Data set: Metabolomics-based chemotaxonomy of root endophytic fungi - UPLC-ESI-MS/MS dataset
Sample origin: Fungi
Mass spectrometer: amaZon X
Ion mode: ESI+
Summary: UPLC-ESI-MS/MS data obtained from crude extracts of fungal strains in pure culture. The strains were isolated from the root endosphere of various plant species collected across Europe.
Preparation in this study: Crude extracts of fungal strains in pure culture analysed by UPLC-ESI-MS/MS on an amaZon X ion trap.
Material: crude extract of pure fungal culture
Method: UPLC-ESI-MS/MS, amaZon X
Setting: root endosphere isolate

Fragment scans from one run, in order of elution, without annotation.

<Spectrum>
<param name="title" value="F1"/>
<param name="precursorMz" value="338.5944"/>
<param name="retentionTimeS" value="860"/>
<peak_mz>322.310 321.317 304.312 303.276 268.241 254.184 251.218 240.244 237.224 233.179 221.206 219.237 212.183 207.212 205.156 198.181 191.157 177.173 167.132 163.180 151.191 150.155 149.116 142.144 135.142 128.138 125.133 121.144</peak_mz>
<int>24.6 100.0 23.2 82.9 4.6 5.6 2.6 6.5 2.6 3.8 2.9 5.4 3.9 3.9 4.0 4.9 7.5 4.4 4.0 10.7 6.3 3.2 12.5 4.1 10.4 4.0 4.5 5.0</int>
</Spectrum>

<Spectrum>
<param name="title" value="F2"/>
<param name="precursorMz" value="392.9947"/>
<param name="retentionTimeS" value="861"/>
<peak_mz>375.243 348.354 341.210 296.165 289.181 282.058 281.154 279.901 279.056 278.733 268.143 260.960 254.061 249.183 233.244 228.113 225.987 213.869 198.007 191.149 187.980 185.976 183.947 173.955 167.013 156.074 150.046 148.982</peak_mz>
<int>5.1 7.1 7.9 15.9 7.9 13.9 13.5 14.8 39.0 15.2 14.1 5.6 5.5 6.3 5.8 5.2 9.9 5.3 6.3 5.3 13.2 11.8 25.4 8.8 15.0 5.5 12.2 100.0</int>
</Spectrum>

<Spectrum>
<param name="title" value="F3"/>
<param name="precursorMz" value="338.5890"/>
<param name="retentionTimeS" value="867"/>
<peak_mz>322.300 321.274 304.259 303.270 282.236 268.141 254.238 240.216 233.231 226.176 219.176 212.167 207.186 205.189 198.021 191.164 177.154 167.140 163.113 149.107 139.122 137.093 135.133 125.143 121.107 111.076 109.134 107.106</peak_mz>
<int>29.7 100.0 13.4 93.2 4.7 4.3 8.6 4.6 3.9 8.5 6.2 6.3 3.5 14.9 3.5 6.1 13.5 4.5 11.2 12.4 4.2 5.0 11.8 5.0 6.1 7.0 6.5 5.4</int>
</Spectrum>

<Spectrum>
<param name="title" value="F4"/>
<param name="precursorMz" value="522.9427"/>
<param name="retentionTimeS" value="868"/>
<peak_mz>495.178 488.490 480.241 476.310 475.335 463.334 459.303 444.522 394.210 389.241 383.241 351.178 339.053 327.147 321.904 321.072 299.286 298.329 296.361 271.322 269.291 256.303 227.241 201.803 177.146</peak_mz>
<int>8.3 4.0 4.2 6.9 5.6 2.1 2.2 3.2 12.7 2.9 5.6 5.0 2.2 2.9 4.9 2.3 23.4 100.0 6.4 12.4 10.6 3.3 2.7 3.1 3.2</int>
</Spectrum>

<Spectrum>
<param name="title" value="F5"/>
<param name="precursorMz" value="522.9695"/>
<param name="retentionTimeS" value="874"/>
<peak_mz>507.310 506.267 505.167 504.430 503.390 481.147 479.253 477.280 476.220 475.251 465.317 463.280 461.267 409.102 393.217 380.300 379.209 367.076 323.186 322.182 299.373 298.366 297.088 296.348 283.219 271.267 239.102 151.063</peak_mz>
<int>7.3 8.0 12.0 10.9 7.3 7.4 8.9 15.4 9.2 11.4 22.7 9.2 11.5 10.4 7.0 7.5 7.1 10.3 8.3 10.3 19.9 100.0 19.6 7.3 9.3 19.8 9.5 8.6</int>
</Spectrum>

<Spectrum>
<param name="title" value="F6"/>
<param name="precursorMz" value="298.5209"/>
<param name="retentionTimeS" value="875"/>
<peak_mz>280.334 256.210 255.018 252.049 241.083 240.209 239.081 199.989 186.114 170.989 168.931 144.084 135.021 129.130 100.050</peak_mz>
<int>14.6 37.9 5.1 11.1 29.4 100.0 60.4 8.5 6.6 8.5 11.3 20.3 8.7 22.0 26.6</int>
</Spectrum>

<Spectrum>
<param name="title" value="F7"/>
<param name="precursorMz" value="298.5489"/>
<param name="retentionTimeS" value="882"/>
<peak_mz>280.272 279.303 270.303 261.178 252.871 238.991 226.178 215.959 212.993 199.145 198.052 184.084 183.178 177.085 131.022 123.112</peak_mz>
<int>24.7 99.0 21.2 96.7 23.7 42.3 100.0 50.5 61.5 13.4 25.4 36.1 34.1 27.0 79.4 7.5</int>
</Spectrum>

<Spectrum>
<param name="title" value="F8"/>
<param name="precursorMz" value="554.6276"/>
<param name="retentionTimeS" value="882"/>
<peak_mz>537.567 536.463 300.283 299.333 298.336 282.223</peak_mz>
<int>3.6 7.9 14.9 20.3 100.0 7.7</int>
</Spectrum>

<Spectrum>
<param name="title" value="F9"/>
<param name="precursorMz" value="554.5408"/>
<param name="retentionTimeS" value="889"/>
<peak_mz>552.617 538.347 537.612 537.360 536.356 535.337 534.872 519.299 507.236 371.172 365.099 339.140 336.336 328.237 327.196 301.179 300.283 299.318 298.306 296.330 283.335 282.262 270.154</peak_mz>
<int>11.1 2.2 3.5 13.9 40.7 32.7 2.7 2.7 2.9 6.6 2.5 2.3 2.2 2.3 3.0 3.7 20.2 27.2 100.0 5.5 5.7 12.7 2.1</int>
</Spectrum>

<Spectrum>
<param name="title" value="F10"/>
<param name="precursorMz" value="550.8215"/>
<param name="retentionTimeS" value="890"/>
<peak_mz>535.312 534.483 532.451 506.837 505.339 504.554 466.227 461.310 452.146 439.210 427.273 420.366 419.268 384.960 364.170 341.021 300.268 299.310 298.342 296.312 294.306 291.122 287.162 271.152 243.085 227.114</peak_mz>
<int>44.7 2.6 2.6 2.4 7.2 3.6 2.8 4.7 2.0 2.8 2.0 2.1 3.5 2.4 2.6 3.5 3.1 16.1 100.0 7.9 2.5 2.1 3.2 2.1 2.4 2.3</int>
</Spectrum>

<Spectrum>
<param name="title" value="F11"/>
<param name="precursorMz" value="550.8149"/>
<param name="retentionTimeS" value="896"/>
<peak_mz>535.382 534.438 533.502 532.371 507.272 505.333 505.047 491.250 481.183 473.452 465.120 461.327 435.336 425.427 425.263 419.213 394.293 393.101 381.143 378.199 343.204 299.364 298.332 296.245 295.224 294.233 287.105 283.181</peak_mz>
<int>18.2 5.7 4.9 3.2 5.4 17.6 4.1 3.3 3.1 3.8 7.2 4.7 4.2 3.0 7.7 6.9 3.4 5.5 3.2 3.3 10.6 13.8 100.0 7.4 5.5 6.3 4.4 4.3</int>
</Spectrum>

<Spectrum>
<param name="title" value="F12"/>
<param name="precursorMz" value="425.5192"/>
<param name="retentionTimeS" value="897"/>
<peak_mz>410.397 408.244 407.254 406.315 397.209 391.229 391.081 384.833 383.390 380.741 369.095 365.151 357.090 346.991 341.125 326.240 324.964 322.200 314.982 301.225 297.022 283.106 266.085 256.865 256.115 208.961 156.147 144.115</peak_mz>
<int>13.3 28.6 100.0 26.9 13.5 8.9 9.2 9.3 8.8 7.3 19.6 22.1 8.6 17.8 7.9 8.5 12.2 13.7 8.7 9.5 8.0 7.2 7.6 8.0 11.2 7.2 7.7 7.6</int>
</Spectrum>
